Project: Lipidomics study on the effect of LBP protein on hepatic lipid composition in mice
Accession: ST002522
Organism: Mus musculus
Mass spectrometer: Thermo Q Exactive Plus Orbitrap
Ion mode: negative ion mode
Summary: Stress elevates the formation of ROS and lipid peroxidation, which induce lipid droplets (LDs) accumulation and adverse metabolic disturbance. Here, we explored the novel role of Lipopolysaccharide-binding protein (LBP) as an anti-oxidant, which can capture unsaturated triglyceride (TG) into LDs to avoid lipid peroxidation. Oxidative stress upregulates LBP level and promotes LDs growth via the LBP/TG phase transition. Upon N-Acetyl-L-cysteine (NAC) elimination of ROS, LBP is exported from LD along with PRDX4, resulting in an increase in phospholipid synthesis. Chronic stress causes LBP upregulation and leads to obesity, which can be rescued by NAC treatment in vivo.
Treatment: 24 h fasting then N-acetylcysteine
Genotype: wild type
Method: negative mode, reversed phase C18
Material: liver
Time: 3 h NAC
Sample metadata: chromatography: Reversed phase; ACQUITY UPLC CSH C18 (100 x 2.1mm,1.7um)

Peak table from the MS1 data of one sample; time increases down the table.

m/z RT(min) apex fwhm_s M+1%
455.191 3.08 1.8e5 11 -
1384.070 3.08 1.7e5 8 76
478.114 3.08 1.6e5 13 -
432.161 3.08 1.3e5 19 -
558.154 3.08 1.3e5 13 -
417.213 3.08 1.3e5 8 -
349.238 3.08 1.2e5 12 -
465.207 3.08 1.1e5 7 -
1357.057 3.08 1.1e5 7 -
656.375 3.08 1.1e5 9 60
375.275 3.08 1.0e5 8 -
485.200 3.08 1.0e5 12 -
500.208 3.08 1.0e5 9 -
398.140 3.08 9.7e4 12 -
430.270 3.08 8.5e4 9 -
687.502 3.08 7.7e4 17 -
477.113 3.08 7.4e4 11 -
1410.088 3.08 7.2e4 12 -
233.930 3.08 6.0e4 8 -
351.254 3.10 2.6e5 13 23
803.509 3.10 1.5e5 9 -
613.335 3.10 1.1e5 36 -
476.317 3.10 1.0e5 12 -
501.178 3.10 9.3e4 11 -
552.367 3.10 8.9e4 12 -
1002.664 3.10 8.7e4 9 -
367.305 3.10 8.1e4 17 -
524.371 3.10 7.8e4 8 -
809.437 3.10 7.6e4 11 -
507.150 3.10 6.5e4 9 -
569.166 3.10 6.1e4 8 -
448.155 3.12 9.2e5 15 36
353.142 3.12 4.7e5 17 -
479.113 3.12 1.6e5 12 -
253.217 3.12 1.3e5 15 -
402.168 3.12 1.3e5 13 -
471.146 3.12 1.2e5 11 -
483.115 3.12 9.2e4 11 -
439.209 3.12 8.2e4 17 -
446.162 3.12 7.1e4 9 -
752.511 3.15 2.3e5 13 44
301.225 3.15 8.8e4 24 -
631.138 3.15 7.1e4 7 -
519.151 3.15 5.8e4 9 -
443.301 3.17 9.3e4 24 -
818.462 3.17 7.0e4 9 -
732.407 3.19 4.5e5 7 58
474.172 3.19 1.4e5 7 -
778.526 3.19 1.4e5 13 40
716.412 3.19 1.0e5 7 -
427.178 3.19 8.2e4 9 -
413.273 3.19 7.6e4 13 -
453.303 3.19 6.6e4 21 -
422.132 3.22 1.4e5 16 -
750.474 3.22 1.2e5 17 -
438.208 3.22 9.2e4 19 -
437.290 3.22 8.5e4 19 -
694.552 3.24 1.1e6 19 -
682.391 3.24 9.8e5 5 47
761.537 3.24 9.2e5 20 49
719.565 3.24 5.7e5 9 45
708.407 3.24 3.6e5 7 58
666.397 3.24 3.1e5 11 64
760.540 3.24 2.1e5 19 -
516.182 3.24 1.1e5 8 -
381.226 3.24 1.1e5 13 -
650.366 3.24 1.1e5 13 -
459.296 3.24 7.1e4 13 -
685.399 3.24 7.1e4 8 -
633.488 3.24 6.2e4 13 -
329.249 3.26 1.1e6 11 28
554.383 3.26 4.4e5 12 36
299.919 3.26 4.2e5 12 -
394.891 3.26 3.0e5 12 -
787.552 3.26 2.2e5 12 62
455.228 3.26 1.8e5 16 -
692.412 3.26 1.4e5 8 65
718.568 3.26 1.3e5 20 -
326.904 3.26 1.2e5 11 -
462.879 3.26 1.0e5 31 -
396.312 3.26 9.3e4 12 -
456.862 3.26 9.2e4 13 -
338.197 3.26 8.3e4 25 -
427.234 3.26 6.8e4 27 -
503.320 3.28 3.7e5 9 24
255.233 3.28 3.4e5 24 18
304.914 3.28 2.8e5 29 -
401.132 3.28 1.1e5 13 -
242.176 3.28 1.0e5 52 -
362.237 3.28 8.7e4 9 -
468.896 3.28 7.6e4 16 -
608.319 3.28 6.6e4 23 -
446.328 3.30 1.1e6 9 28
505.336 3.30 7.3e5 9 31
362.875 3.30 6.9e5 9 24
437.304 3.30 4.2e5 9 -
310.931 3.30 3.8e5 28 -
429.266 3.30 3.7e5 25 -
390.871 3.30 3.6e5 11 28
440.889 3.30 3.1e5 19 -
438.306 3.30 2.9e5 11 28
229.937 3.30 2.7e5 11 -
325.184 3.30 2.4e5 11 -
410.236 3.30 1.6e5 11 -
475.288 3.30 1.4e5 11 -
576.864 3.30 1.4e5 15 -
455.282 3.30 1.4e5 9 -
455.113 3.30 1.4e5 17 -
294.953 3.30 1.4e5 12 -
435.288 3.30 1.3e5 12 -
565.360 3.30 1.3e5 8 -
520.910 3.30 1.3e5 20 -
285.243 3.30 1.2e5 9 -
568.268 3.30 1.1e5 9 -
383.280 3.30 9.3e4 9 -
719.468 3.30 8.9e4 12 -
524.849 3.30 8.8e4 19 -
371.901 3.30 8.6e4 15 -
428.270 3.30 8.1e4 12 -
689.517 3.30 7.8e4 8 -
360.881 3.30 7.0e4 11 -
206.972 3.33 6.5e5 12 -
235.926 3.33 5.3e5 12 -
242.943 3.33 4.6e5 27 -
232.931 3.33 4.4e5 12 20
631.476 3.33 4.3e5 7 38
208.064 3.33 3.8e5 13 -
446.906 3.33 3.5e5 31 -
422.289 3.33 3.2e5 11 29
248.961 3.33 3.2e5 21 -
514.893 3.33 3.0e5 19 -
663.502 3.33 3.0e5 9 42
531.276 3.33 2.7e5 11 32
656.397 3.33 2.6e5 13 37
436.320 3.33 2.4e5 9 25
508.876 3.33 2.4e5 15 -
339.200 3.33 2.3e5 12 -
509.329 3.33 2.3e5 8 31
534.154 3.33 2.3e5 15 30
386.237 3.33 2.2e5 11 29
422.162 3.33 2.2e5 12 -
532.302 3.33 2.1e5 9 -
384.935 3.33 2.0e5 23 -
544.268 3.33 2.0e5 9 -
559.474 3.33 1.9e5 8 49
372.902 3.33 1.9e5 23 -
226.966 3.33 1.9e5 12 -
256.955 3.33 1.8e5 15 -
447.145 3.33 1.6e5 19 -
347.220 3.33 1.5e5 11 -
377.273 3.33 1.5e5 17 -
501.282 3.33 1.5e5 11 -
582.881 3.33 1.5e5 19 -
233.930 3.33 1.5e5 11 -
451.114 3.33 1.4e5 16 -
454.114 3.33 1.3e5 17 -
524.300 3.33 1.2e5 9 -
640.402 3.33 1.2e5 12 -
388.253 3.33 1.2e5 11 -
530.867 3.33 1.1e5 15 -
514.284 3.33 1.1e5 11 -
452.338 3.33 1.0e5 9 -
464.878 3.33 1.0e5 11 -
415.208 3.33 1.0e5 7 -
396.156 3.33 1.0e5 20 -
393.894 3.33 9.6e4 12 -
589.335 3.33 9.6e4 32 -
470.331 3.33 9.6e4 7 -
776.515 3.33 9.2e4 9 -
808.478 3.33 8.9e4 17 -
353.200 3.33 8.8e4 15 -
650.869 3.33 8.5e4 12 -
398.886 3.33 8.2e4 19 -
637.390 3.33 8.2e4 8 -
459.115 3.33 8.1e4 16 -
598.855 3.33 8.1e4 17 -
322.887 3.33 8.0e4 19 -
725.425 3.33 7.9e4 11 -
545.292 3.33 7.9e4 12 -
522.195 3.33 7.0e4 8 -
325.906 3.33 6.6e4 17 -
515.321 3.33 6.5e4 7 -
666.604 3.33 6.4e4 15 -
599.321 3.33 6.4e4 16 -
456.232 3.33 6.2e4 12 -
296.231 3.33 6.2e4 11 -
413.213 3.33 6.0e4 7 -
429.159 3.33 6.0e4 16 -
536.884 3.33 5.9e4 17 -
378.918 3.35 6.7e5 25 -
408.161 3.35 6.6e5 16 30
368.263 3.35 5.9e5 11 35
473.306 3.35 4.1e5 16 47
249.978 3.35 3.5e5 13 -
316.948 3.35 3.0e5 24 -
397.239 3.35 2.1e5 11 26
457.113 3.35 2.1e5 17 -
865.711 3.35 2.1e5 7 -
396.891 3.35 2.0e5 16 -
325.238 3.35 1.9e5 12 -
